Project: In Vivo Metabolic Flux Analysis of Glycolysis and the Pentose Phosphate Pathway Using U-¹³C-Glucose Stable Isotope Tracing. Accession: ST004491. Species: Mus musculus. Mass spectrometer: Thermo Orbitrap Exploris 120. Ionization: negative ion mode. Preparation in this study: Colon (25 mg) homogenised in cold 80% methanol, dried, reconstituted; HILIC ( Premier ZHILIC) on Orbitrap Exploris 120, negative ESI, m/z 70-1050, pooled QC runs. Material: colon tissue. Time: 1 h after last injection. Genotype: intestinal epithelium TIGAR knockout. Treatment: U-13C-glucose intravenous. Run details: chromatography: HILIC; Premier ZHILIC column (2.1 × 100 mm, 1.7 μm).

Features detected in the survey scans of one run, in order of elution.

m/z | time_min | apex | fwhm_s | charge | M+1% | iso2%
146.9660 | 0.92 | 4.0e5 | 3 | - | - | -
136.0040 | 0.92 | 3.8e5 | 3 | 1 | 10 | -
599.3203 | 0.93 | 9.9e5 | 41 | - | - | -
619.2888 | 0.93 | 5.2e5 | 35 | - | - | -
73.0295 | 0.93 | 3.8e5 | 28 | - | - | -
546.2816 | 0.94 | 5.2e5 | 25 | 1 | 28 | 5
562.2553 | 0.94 | 3.5e5 | 26 | - | - | -
405.2647 | 0.95 | 4.1e5 | 12 | 1 | 26 | -
600.3236 | 0.95 | 3.1e5 | 39 | - | - | -
164.0387 | 0.95 | 2.1e5 | 4 | - | - | -
154.9474 | 0.96 | 5.2e5 | 10 | - | - | -
168.9894 | 0.97 | 5.2e5 | 2 | - | - | -
257.0779 | 0.97 | 4.2e5 | 4 | 1 | 18 | -
523.2872 | 0.97 | 2.1e5 | 30 | - | - | -
212.0200 | 0.98 | 3.7e5 | 3 | 1 | 11 | -
293.0547 | 0.98 | 2.1e5 | 4 | 1 | 18 | 31
80.9652 | 0.98 | 4.3e5 | 3 | - | - | -
119.9761 | 0.99 | 3.3e5 | 5 | - | - | -
243.1714 | 0.99 | 2.1e5 | 8 | - | - | -
595.2890 | 1.00 | 2.1e5 | 30 | - | - | -
172.9579 | 1.02 | 3.9e5 | 8 | - | - | -
196.9943 | 1.02 | 2.2e5 | 26 | - | - | -
183.0662 | 1.05 | 9.9e5 | 1 | - | - | -
129.0194 | 1.05 | 3.2e5 | 3 | - | - | -
233.0125 | 1.05 | 6.6e5 | 3 | 1 | 9 | 5
168.9894 | 1.05 | 5.2e5 | 16 | 1 | 5 | -
333.1127 | 1.05 | 4.9e5 | 8 | 1 | 16 | 5
369.2282 | 1.05 | 4.8e5 | 13 | - | - | -
146.9660 | 1.05 | 4.5e5 | 8 | - | - | -
134.0472 | 1.06 | 6.0e5 | 1 | - | - | -
87.0087 | 1.06 | 4.0e5 | 1 | - | - | -
149.9867 | 1.06 | 2.5e5 | 3 | - | - | -
90.0188 | 1.08 | 2.6e5 | 3 | - | - | -
115.0401 | 1.08 | 2.2e5 | 4 | - | - | -
87.0087 | 1.08 | 7.2e5 | 3 | 1 | 14 | 8
146.9660 | 1.09 | 4.6e5 | 4 | - | - | -
175.0183 | 1.10 | 4.7e5 | 3 | - | - | -
233.9725 | 1.10 | 2.3e5 | 3 | - | - | -
266.0895 | 1.12 | 9.6e5 | 4 | 1 | 12 | -
302.0662 | 1.12 | 6.9e5 | 4 | 1 | 14 | 34
467.3015 | 1.12 | 3.5e5 | 14 | 1 | 34 | 7
326.1107 | 1.12 | 2.6e5 | 4 | 1 | 13 | -
572.2185 | 1.13 | 3.2e5 | 13 | - | - | -
116.9286 | 1.14 | 1.4e6 | 6 | - | - | -
217.0030 | 1.14 | 8.0e5 | 20 | - | - | -
571.2889 | 1.14 | 5.2e5 | 35 | - | - | -
194.0128 | 1.14 | 2.1e5 | 1 | - | - | -
172.9579 | 1.15 | 3.3e5 | 5 | - | - | -
489.2834 | 1.16 | 2.1e5 | 10 | - | - | -
217.0030 | 1.17 | 9.1e5 | 3 | - | - | -
134.8947 | 1.19 | 3.8e5 | 2 | - | - | -
285.2072 | 1.19 | 2.4e5 | 9 | - | - | -
82.9541 | 1.21 | 4.2e5 | 2 | - | - | -
194.9058 | 1.21 | 3.9e5 | 14 | - | - | -
197.0229 | 1.21 | 3.7e5 | 4 | - | - | -
236.9923 | 1.21 | 3.0e5 | 27 | - | - | -
172.9579 | 1.21 | 3.3e5 | 3 | - | - | -
146.9660 | 1.22 | 5.9e5 | 8 | - | - | -
147.0299 | 1.25 | 6.1e5 | 2 | 1 | 6 | -
111.0200 | 1.25 | 6.9e5 | 1 | - | - | -
147.0299 | 1.26 | 4.4e5 | 2 | - | - | -
80.9168 | 1.26 | 2.6e5 | 2 | - | - | -
110.0248 | 1.27 | 1.5e6 | 1 | - | - | -
197.0229 | 1.27 | 8.5e5 | 1 | - | - | -
168.9894 | 1.27 | 4.3e5 | 6 | - | - | -
177.0338 | 1.27 | 3.5e5 | 1 | - | - | -
328.0399 | 1.28 | 3.5e5 | 3 | - | - | -
344.0137 | 1.28 | 2.7e5 | 2 | 1 | 14 | -
110.0248 | 1.28 | 1.9e6 | 1 | 1 | 10 | 7
153.0306 | 1.28 | 9.3e5 | 2 | 1 | 13 | 4
152.0353 | 1.28 | 8.3e5 | 1 | 1 | 11 | 14
195.0162 | 1.28 | 5.8e5 | 2 | - | - | -
248.0791 | 1.28 | 3.7e5 | 3 | - | - | -
531.0832 | 1.28 | 3.6e5 | 2 | 1 | 28 | -
80.9168 | 1.28 | 3.0e5 | 7 | - | - | -
158.9391 | 1.28 | 2.9e5 | 22 | - | - | -
407.0558 | 1.28 | 2.8e5 | 3 | 1 | 23 | 23
547.0574 | 1.28 | 2.6e5 | 2 | 1 | 40 | -
322.9884 | 1.28 | 2.1e5 | 5 | - | - | -
325.0654 | 1.29 | 1.1e6 | 3 | 1 | 14 | -
525.0877 | 1.29 | 8.2e5 | 2 | 1 | 28 | 8
509.1137 | 1.29 | 6.6e5 | 2 | 1 | 21 | -
246.0724 | 1.29 | 5.7e5 | 3 | - | - | -
112.9856 | 1.29 | 3.3e5 | 6 | - | - | -
82.0298 | 1.29 | 3.1e5 | 3 | - | - | -
78.9189 | 1.29 | 2.8e5 | 9 | - | - | -
111.0200 | 1.29 | 2.1e6 | 4 | 1 | 6 | -
487.1318 | 1.29 | 1.8e6 | 2 | 1 | 22 | 8
325.0528 | 1.29 | 1.2e6 | 3 | - | - | -
112.0516 | 1.29 | 4.6e5 | 2 | - | - | -
140.0353 | 1.29 | 4.6e5 | 3 | 1 | 11 | -
247.0757 | 1.29 | 4.4e5 | 3 | - | - | -
244.0599 | 1.29 | 3.2e5 | 3 | - | - | -
182.0459 | 1.29 | 2.2e5 | 3 | - | - | -
79.9573 | 1.29 | 2.1e5 | 2 | - | - | -
110.0248 | 1.30 | 1.8e6 | 2 | 1 | 10 | 6
177.0339 | 1.30 | 1.5e6 | 3 | 1 | 6 | 5
152.0353 | 1.30 | 8.9e5 | 3 | - | - | -
228.0514 | 1.30 | 3.0e5 | 3 | - | - | -
116.9286 | 1.30 | 1.9e6 | 9 | - | - | -
85.0043 | 1.30 | 5.5e5 | 3 | - | - | -
203.0866 | 1.30 | 2.9e5 | 6 | - | - | -
417.0567 | 1.31 | 7.0e5 | 2 | 1 | 19 | -
202.0788 | 1.31 | 6.2e5 | 5 | - | - | -
401.0827 | 1.31 | 8.7e5 | 2 | 1 | 18 | 5
80.9652 | 1.31 | 6.1e5 | 4 | - | - | -
136.0282 | 1.31 | 3.5e5 | 1 | - | - | -
342.9874 | 1.31 | 7.0e5 | 2 | 1 | 8 | -
126.9051 | 1.32 | 2.2e6 | 2 | - | - | -
116.9286 | 1.32 | 2.1e6 | 3 | - | - | -
92.0254 | 1.32 | 9.0e5 | 1 | - | - | -
379.1007 | 1.32 | 7.4e5 | 2 | 1 | 19 | -
192.0666 | 1.32 | 2.8e5 | 4 | - | - | -
192.9898 | 1.32 | 2.2e5 | 1 | - | - | -
217.0217 | 1.32 | 2.0e6 | 2 | 1 | 12 | 17
197.0229 | 1.32 | 1.0e6 | 4 | 1 | 5 | 7
293.0205 | 1.32 | 2.4e5 | 4 | - | - | -
136.0283 | 1.33 | 5.1e5 | 2 | 1 | 7 | -
294.0551 | 1.33 | 4.6e5 | 3 | - | - | -
232.9993 | 1.33 | 4.3e5 | 4 | 1 | 8 | -
369.0378 | 1.33 | 3.8e5 | 3 | 1 | 19 | -
220.0088 | 1.34 | 1.2e6 | 3 | 1 | 6 | -
146.9660 | 1.34 | 7.4e5 | 2 | - | - | -
326.9895 | 1.34 | 3.9e5 | 3 | 1 | 13 | -
121.0296 | 1.34 | 2.4e5 | 4 | - | - | -
234.9565 | 1.34 | 1.9e6 | 3 | 1 | 7 | 2
92.0254 | 1.34 | 1.1e6 | 2 | 1 | 4 | -
327.9873 | 1.34 | 3.2e5 | 3 | - | - | -
192.9899 | 1.34 | 2.9e5 | 2 | - | - | -
235.9566 | 1.34 | 2.4e5 | 2 | - | - | -
235.9827 | 1.34 | 2.2e5 | 3 | - | - | -
309.0257 | 1.35 | 1.2e6 | 4 | 1 | 14 | 9
112.0517 | 1.35 | 1.2e6 | 4 | 1 | 5 | -
391.0155 | 1.35 | 2.5e5 | 3 | - | - | -
172.9579 | 1.36 | 2.9e5 | 1 | - | - | -
250.9721 | 1.36 | 2.9e5 | 4 | 1 | 8 | 45
251.9699 | 1.36 | 2.7e5 | 4 | - | - | -
299.0249 | 1.36 | 3.8e5 | 4 | 1 | 8 | -
136.0283 | 1.36 | 3.5e5 | 2 | - | - | -
134.8947 | 1.37 | 2.9e5 | 8 | - | - | -
117.9287 | 1.37 | 2.8e5 | 20 | - | - | -
203.0231 | 1.37 | 2.3e5 | 28 | - | - | -
217.0343 | 1.37 | 2.2e5 | 3 | - | - | -
201.0255 | 1.37 | 1.5e6 | 29 | - | - | -
217.0031 | 1.37 | 1.1e6 | 10 | - | - | -
251.0786 | 1.37 | 4.0e5 | 3 | 1 | 12 | -
168.9894 | 1.37 | 3.5e5 | 2 | - | - | -
154.9474 | 1.38 | 1.0e6 | 3 | - | - | -
172.9580 | 1.38 | 6.9e5 | 3 | - | - | -
196.9944 | 1.38 | 3.6e5 | 3 | - | - | -
202.0722 | 1.38 | 2.8e5 | 2 | - | - | -
194.9059 | 1.38 | 2.8e5 | 9 | - | - | -
254.9485 | 1.38 | 2.7e5 | 8 | - | - | -
141.0170 | 1.39 | 6.4e5 | 4 | - | - | -
232.9248 | 1.39 | 2.3e5 | 3 | - | - | -
236.9923 | 1.40 | 3.5e5 | 9 | - | - | -
110.9758 | 1.40 | 1.9e6 | 2 | 1 | 1 | 5
217.0031 | 1.41 | 1.5e6 | 2 | - | - | -
245.0779 | 1.42 | 2.4e5 | 3 | - | - | -
112.0517 | 1.43 | 4.1e5 | 6 | - | - | -
168.9894 | 1.43 | 3.2e5 | 7 | - | - | -
116.9286 | 1.43 | 9.7e5 | 5 | - | - | -
131.0714 | 1.44 | 3.2e5 | 4 | - | - | -
117.0557 | 1.46 | 4.4e5 | 2 | 1 | 5 | -
217.0030 | 1.47 | 1.6e6 | 5 | - | - | -
234.9758 | 1.47 | 5.9e5 | 14 | 1 | 8 | -
99.0087 | 1.47 | 4.3e5 | 2 | - | - | -
85.0043 | 1.48 | 4.8e5 | 15 | - | - | -
226.9964 | 1.50 | 1.0e6 | 2 | 1 | 8 | 35
191.0197 | 1.50 | 2.3e5 | 4 | - | - | -
290.9450 | 1.50 | 6.8e5 | 4 | 1 | 4 | 3
111.0088 | 1.50 | 2.6e5 | 4 | 1 | 8 | -
153.0670 | 1.50 | 2.3e5 | 3 | 1 | 14 | -
173.0091 | 1.50 | 1.1e6 | 3 | 1 | 7 | 2
142.9986 | 1.50 | 1.0e6 | 4 | - | - | -
99.0088 | 1.50 | 7.1e5 | 3 | - | - | -
112.9880 | 1.50 | 2.4e5 | 4 | - | - | -
236.0048 | 1.51 | 7.2e5 | 2 | 1 | 9 | 2
146.9660 | 1.52 | 1.6e6 | 8 | - | - | -
334.9780 | 1.53 | 7.3e5 | 2 | 1 | 11 | 39
171.8853 | 1.53 | 4.8e5 | 1 | - | - | -
168.9894 | 1.53 | 3.3e5 | 11 | - | - | -
247.8923 | 1.54 | 1.2e6 | 2 | - | - | -
206.9745 | 1.54 | 7.6e5 | 3 | 1 | 15 | 16
197.9064 | 1.54 | 6.6e5 | 2 | - | - | -
106.9185 | 1.54 | 4.7e5 | 2 | - | - | -
222.9520 | 1.54 | 3.7e5 | 3 | - | - | -
249.8920 | 1.54 | 3.5e5 | 2 | - | - | -
161.9136 | 1.54 | 3.4e5 | 2 | - | - | -
199.9018 | 1.54 | 3.2e5 | 2 | - | - | -
171.8854 | 1.54 | 5.8e5 | 2 | - | - | -
202.0788 | 1.54 | 4.5e5 | 2 | 1 | 17 | -
134.8947 | 1.54 | 3.1e5 | 4 | - | - | -
217.8782 | 1.54 | 3.0e5 | 2 | - | - | -
216.8803 | 1.54 | 2.7e5 | 2 | - | - | -
203.0866 | 1.54 | 2.2e5 | 2 | - | - | -
254.0154 | 1.54 | 1.6e6 | 7 | 1 | 8 | -
152.9114 | 1.54 | 1.1e6 | 1 | - | - | -
236.0048 | 1.54 | 7.7e5 | 6 | - | - | -
112.0517 | 1.54 | 5.0e5 | 11 | - | - | -
134.0472 | 1.55 | 2.4e5 | 12 | - | - | -
204.0000 | 1.55 | 2.1e5 | 5 | - | - | -
219.9776 | 1.56 | 2.5e5 | 9 | - | - | -
129.0194 | 1.57 | 5.2e5 | 2 | 1 | 8 | -
217.0030 | 1.57 | 1.7e6 | 5 | - | - | -
173.0092 | 1.57 | 1.2e6 | 9 | 1 | 8 | -
226.9964 | 1.57 | 1.2e6 | 2 | 1 | 7 | 33
142.9986 | 1.57 | 1.1e6 | 9 | 1 | 6 | -
116.9286 | 1.57 | 8.5e5 | 1 | - | - | -
99.0088 | 1.57 | 8.4e5 | 2 | - | - | -
191.0197 | 1.57 | 2.2e5 | 2 | - | - | -
149.9867 | 1.57 | 2.1e5 | 2 | - | - | -
290.9451 | 1.58 | 6.9e5 | 9 | - | - | -
72.9931 | 1.58 | 5.2e5 | 1 | - | - | -
111.0088 | 1.58 | 3.2e5 | 8 | - | - | -
112.9880 | 1.58 | 2.7e5 | 9 | - | - | -
129.0194 | 1.58 | 5.1e5 | 7 | 1 | 8 | -
71.0139 | 1.58 | 3.0e5 | 9 | - | - | -
87.0087 | 1.58 | 2.4e5 | 3 | - | - | -
134.8947 | 1.59 | 2.3e5 | 5 | - | - | -
100.0040 | 1.60 | 6.5e5 | 4 | 1 | 4 | -
89.0244 | 1.60 | 3.8e5 | 3 | - | - | -
72.9931 | 1.61 | 1.5e6 | 3 | 1 | 3 | -
256.0286 | 1.63 | 5.7e5 | 3 | 1 | 11 | 4
172.9579 | 1.64 | 2.3e5 | 6 | - | - | -
217.0030 | 1.65 | 1.9e6 | 14 | - | - | -
359.0147 | 1.65 | 2.1e5 | 10 | 1 | 17 | -
154.9474 | 1.65 | 3.2e5 | 10 | - | - | -
234.9758 | 1.66 | 6.6e5 | 53 | - | - | -
236.9713 | 1.66 | 2.8e5 | 73 | - | - | -
172.9579 | 1.67 | 2.3e5 | 4 | - | - | -
116.9286 | 1.68 | 8.8e5 | 8 | - | - | -
141.0170 | 1.68 | 5.7e5 | 8 | - | - | -
180.0336 | 1.68 | 2.1e5 | 1 | - | - | -
180.0336 | 1.69 | 2.5e5 | 2 | 1 | 18 | -
138.0032 | 1.70 | 3.9e5 | 1 | - | - | -
146.9660 | 1.71 | 5.0e5 | 4 | - | - | -
247.9959 | 1.71 | 1.3e6 | 3 | 1 | 5 | 4
80.9652 | 1.71 | 1.1e6 | 1 | - | - | -
168.9894 | 1.71 | 2.8e5 | 2 | - | - | -
419.9380 | 1.72 | 1.2e6 | 2 | - | - | -
445.9592 | 1.72 | 1.2e6 | 2 | - | - | -
418.9403 | 1.72 | 8.6e5 | 2 | - | - | -
447.9546 | 1.72 | 5.6e5 | 2 | 1 | 8 | 17
420.9359 | 1.72 | 5.3e5 | 2 | - | - | -
134.8947 | 1.72 | 5.2e5 | 1 | - | - | -
85.0043 | 1.72 | 4.9e5 | 1 | - | - | -
421.9346 | 1.72 | 4.9e5 | 1 | - | - | -
291.8892 | 1.72 | 3.5e5 | 2 | - | - | -
321.0075 | 1.72 | 2.7e5 | 3 | - | - | -
293.8863 | 1.72 | 2.6e5 | 2 | - | - | -
305.0300 | 1.72 | 2.5e5 | 2 | - | - | -
79.9573 | 1.72 | 2.4e5 | 2 | - | - | -
349.0257 | 1.72 | 1.9e6 | 2 | 1 | 9 | 9
546.9892 | 1.72 | 1.8e6 | 1 | 1 | 40 | 54
364.9997 | 1.72 | 6.5e5 | 2 | 1 | 9 | 12
89.0244 | 1.72 | 3.5e5 | 9 | - | - | -
513.0390 | 1.72 | 2.6e5 | 2 | 1 | 25 | 30
244.9330 | 1.72 | 2.2e5 | 2 | - | - | -
80.9652 | 1.73 | 1.0e6 | 2 | - | - | -
164.0216 | 1.73 | 7.1e5 | 3 | 1 | 13 | 7
152.0295 | 1.73 | 8.5e5 | 1 | - | - | -
152.0232 | 1.73 | 3.0e5 | 1 | - | - | -
209.9490 | 1.73 | 2.3e5 | 6 | 1 | 14 | 17
108.0203 | 1.74 | 1.6e6 | 1 | - | - | -
337.0337 | 1.74 | 4.5e5 | 2 | 1 | 10 | -
152.0232 | 1.75 | 6.2e5 | 1 | 1 | 9 | -
85.0043 | 1.75 | 4.7e5 | 2 | - | - | -
116.9286 | 1.76 | 1.0e6 | 2 | - | - | -
168.9893 | 1.76 | 2.8e5 | 4 | - | - | -
152.0232 | 1.76 | 6.9e5 | 2 | 1 | 8 | -
251.9515 | 1.76 | 2.3e5 | 3 | 1 | 20 | -
250.9514 | 1.77 | 1.8e6 | 4 | 1 | 6 | 3
341.0154 | 1.77 | 8.0e5 | 2 | 1 | 16 | 7
293.0378 | 1.77 | 2.8e5 | 3 | 1 | 10 | 12
150.0184 | 1.77 | 2.6e5 | 4 | - | - | -
385.0501 | 1.77 | 2.4e5 | 2 | 1 | 22 | -
73.0295 | 1.77 | 2.3e5 | 3 | - | - | -
236.0039 | 1.77 | 1.1e6 | 3 | 1 | 7 | -
158.9391 | 1.77 | 2.9e5 | 30 | - | - | -
309.0154 | 1.77 | 2.9e5 | 3 | 1 | 12 | -
401.0276 | 1.77 | 2.6e5 | 2 | 1 | 14 | -
146.9660 | 1.78 | 5.3e5 | 3 | - | - | -
85.0043 | 1.79 | 4.8e5 | 4 | - | - | -
441.0889 | 1.80 | 4.1e5 | 2 | 1 | 16 | -
457.0629 | 1.80 | 2.5e5 | 2 | 1 | 15 | -
142.9986 | 1.80 | 3.9e5 | 6 | - | - | -
141.0169 | 1.81 | 4.3e5 | 4 | - | - | -
249.0075 | 1.81 | 2.4e5 | 3 | - | - | -
283.0684 | 1.81 | 1.1e6 | 3 | 1 | 15 | 4
349.0765 | 1.81 | 6.6e5 | 5 | 1 | 15 | -
173.0091 | 1.81 | 5.2e5 | 2 | - | - | -
409.0851 | 1.81 | 4.3e5 | 5 | 1 | 26 | -
425.0627 | 1.81 | 3.1e5 | 5 | - | - | -
116.9286 | 1.82 | 9.4e5 | 2 | - | - | -
368.0249 | 1.82 | 5.7e5 | 5 | - | - | -
365.0504 | 1.82 | 2.3e5 | 5 | - | - | -
145.0142 | 1.82 | 2.3e5 | 4 | - | - | -
135.0311 | 1.82 | 9.9e5 | 2 | 1 | 6 | -
89.0244 | 1.82 | 3.6e5 | 2 | - | - | -
303.0502 | 1.82 | 3.5e5 | 3 | - | - | -
142.9986 | 1.83 | 5.4e5 | 2 | 1 | 6 | -
99.0088 | 1.83 | 4.9e5 | 11 | - | - | -
617.1448 | 1.83 | 4.0e5 | 4 | 1 | 35 | 14
168.9894 | 1.83 | 3.2e5 | 5 | - | - | -
633.1221 | 1.83 | 3.0e5 | 4 | - | - | -
847.1991 | 1.83 | 2.8e5 | 3 | 1 | 43 | -
592.0717 | 1.83 | 2.6e5 | 3 | 1 | 32 | -
87.0087 | 1.83 | 1.6e6 | 1 | 1 | 11 | 7
116.9286 | 1.83 | 1.0e6 | 4 | - | - | -
268.0708 | 1.83 | 8.4e5 | 3 | - | - | -
270.0837 | 1.83 | 6.1e5 | 3 | - | - | -
803.2351 | 1.83 | 5.9e5 | 2 | 1 | 35 | 15
272.0902 | 1.83 | 4.5e5 | 3 | 1 | 15 | -
841.1886 | 1.83 | 4.5e5 | 3 | 1 | 36 | 14
271.0870 | 1.83 | 3.9e5 | 3 | - | - | -
825.2169 | 1.83 | 3.6e5 | 3 | 1 | 28 | 19
366.9987 | 1.83 | 3.0e5 | 3 | 1 | 18 | -
591.0740 | 1.83 | 2.3e5 | 3 | - | - | -
330.0692 | 1.84 | 1.0e6 | 3 | 1 | 13 | -
173.0091 | 1.84 | 6.5e5 | 2 | - | - | -
202.0788 | 1.84 | 6.3e5 | 4 | 1 | 19 | -
85.0043 | 1.84 | 5.7e5 | 2 | - | - | -
377.0714 | 1.84 | 5.6e5 | 4 | - | - | -
90.0188 | 1.84 | 5.1e5 | 1 | - | - | -
863.1734 | 1.84 | 3.7e5 | 4 | 1 | 41 | 21
203.0866 | 1.84 | 3.4e5 | 4 | - | - | -
645.1394 | 1.84 | 2.9e5 | 3 | 1 | 49 | 18
145.0143 | 1.84 | 2.6e5 | 3 | - | - | -
112.9856 | 1.84 | 2.4e5 | 18 | - | - | -
115.0037 | 1.84 | 2.1e5 | 7 | - | - | -
112.0517 | 1.84 | 4.9e5 | 24 | - | - | -
87.0087 | 1.85 | 1.4e6 | 2 | 1 | 13 | 8
352.0510 | 1.85 | 1.4e6 | 4 | - | - | -
393.0454 | 1.85 | 2.1e5 | 4 | 1 | 30 | -
90.0188 | 1.86 | 3.9e5 | 2 | - | - | -
325.0322 | 1.86 | 3.3e5 | 5 | - | - | -
173.0091 | 1.86 | 5.8e5 | 3 | - | - | -
217.0030 | 1.88 | 1.4e6 | 5 | - | - | -
141.0169 | 1.88 | 5.2e5 | 2 | - | - | -
168.9894 | 1.91 | 2.3e5 | 2 | - | - | -
146.9660 | 1.92 | 9.8e5 | 12 | - | - | -
141.0170 | 1.94 | 5.8e5 | 4 | - | - | -
142.9986 | 1.95 | 3.5e5 | 8 | - | - | -
116.9286 | 1.95 | 8.3e5 | 4 | - | - | -
388.0864 | 1.96 | 2.3e5 | 5 | - | - | -
173.0091 | 1.97 | 4.7e5 | 2 | - | - | -
306.0834 | 1.97 | 9.2e5 | 5 | 1 | 13 | 14
246.0748 | 1.97 | 6.3e5 | 5 | 1 | 13 | -
134.8947 | 1.97 | 5.8e5 | 8 | - | - | -
322.0610 | 1.97 | 4.1e5 | 5 | 1 | 15 | -
351.1326 | 1.97 | 3.5e5 | 3 | 1 | 23 | -
147.0452 | 1.98 | 1.3e6 | 4 | 1 | 10 | -
249.0493 | 1.98 | 3.8e5 | 4 | 1 | 11 | -
411.1412 | 1.98 | 3.6e5 | 3 | 1 | 28 | 14
173.0091 | 1.98 | 4.5e5 | 1 | - | - | -
249.0075 | 1.99 | 2.8e5 | 3 | 1 | 11 | -
168.9893 | 1.99 | 2.4e5 | 2 | - | - | -
150.0422 | 2.01 | 3.7e5 | 3 | 1 | 9 | -
173.0091 | 2.01 | 4.5e5 | 2 | - | - | -
168.9894 | 2.02 | 2.3e5 | 3 | - | - | -
194.9059 | 2.02 | 3.5e5 | 10 | - | - | -
116.9286 | 2.03 | 8.3e5 | 6 | - | - | -
168.8362 | 2.04 | 2.6e5 | 3 | - | - | -
170.8333 | 2.04 | 4.3e5 | 3 | 1 | 6 | 47
209.9491 | 2.04 | 2.2e5 | 7 | - | - | -
117.0194 | 2.06 | 2.2e5 | 3 | - | - | -
172.9579 | 2.07 | 2.5e5 | 13 | - | - | -
221.0304 | 2.07 | 2.3e5 | 3 | - | - | -
141.0170 | 2.07 | 6.5e5 | 7 | - | - | -
212.0904 | 2.07 | 3.2e5 | 1 | - | - | -
217.0031 | 2.08 | 1.7e6 | 16 | - | - | -
89.0244 | 2.08 | 6.6e5 | 6 | - | - | -
154.9474 | 2.08 | 3.5e5 | 26 | - | - | -
173.0092 | 2.09 | 7.7e5 | 4 | 1 | 9 | -
147.0452 | 2.09 | 3.4e5 | 3 | - | - | -
103.0401 | 2.09 | 1.6e6 | 3 | 1 | 5 | -
99.0088 | 2.09 | 4.8e5 | 5 | - | - | -
196.9943 | 2.09 | 2.3e5 | 4 | - | - | -
398.2660 | 2.10 | 4.4e5 | 2 | 1 | 20 | -
222.1347 | 2.10 | 4.1e5 | 3 | 1 | 10 | -
242.1035 | 2.10 | 2.2e5 | 1 | - | - | -
85.0295 | 2.10 | 2.1e5 | 7 | - | - | -
142.9986 | 2.10 | 1.3e6 | 4 | 1 | 8 | -
304.1038 | 2.10 | 5.4e5 | 2 | 1 | 14 | -
307.0472 | 2.10 | 3.6e5 | 4 | 1 | 11 | -
190.0357 | 2.10 | 3.2e5 | 2 | - | - | -
179.0561 | 2.10 | 2.3e5 | 17 | - | - | -
283.1640 | 2.10 | 1.9e6 | 2 | 1 | 14 | -
89.0244 | 2.10 | 9.2e5 | 2 | - | - | -
293.2082 | 2.10 | 6.4e5 | 2 | 1 | 13 | -
299.1379 | 2.10 | 5.2e5 | 3 | 1 | 13 | -
202.0788 | 2.10 | 4.6e5 | 4 | 1 | 18 | -
359.1500 | 2.10 | 3.3e5 | 3 | 1 | 18 | -
134.0473 | 2.10 | 2.6e5 | 44 | - | - | -
73.0295 | 2.10 | 2.5e5 | 21 | - | - | -
377.1228 | 2.10 | 2.2e5 | 3 | - | - | -
212.0904 | 2.11 | 1.3e6 | 4 | 1 | 10 | -
173.0091 | 2.11 | 8.3e5 | 1 | - | - | -
343.1724 | 2.11 | 7.9e5 | 3 | 1 | 14 | 17
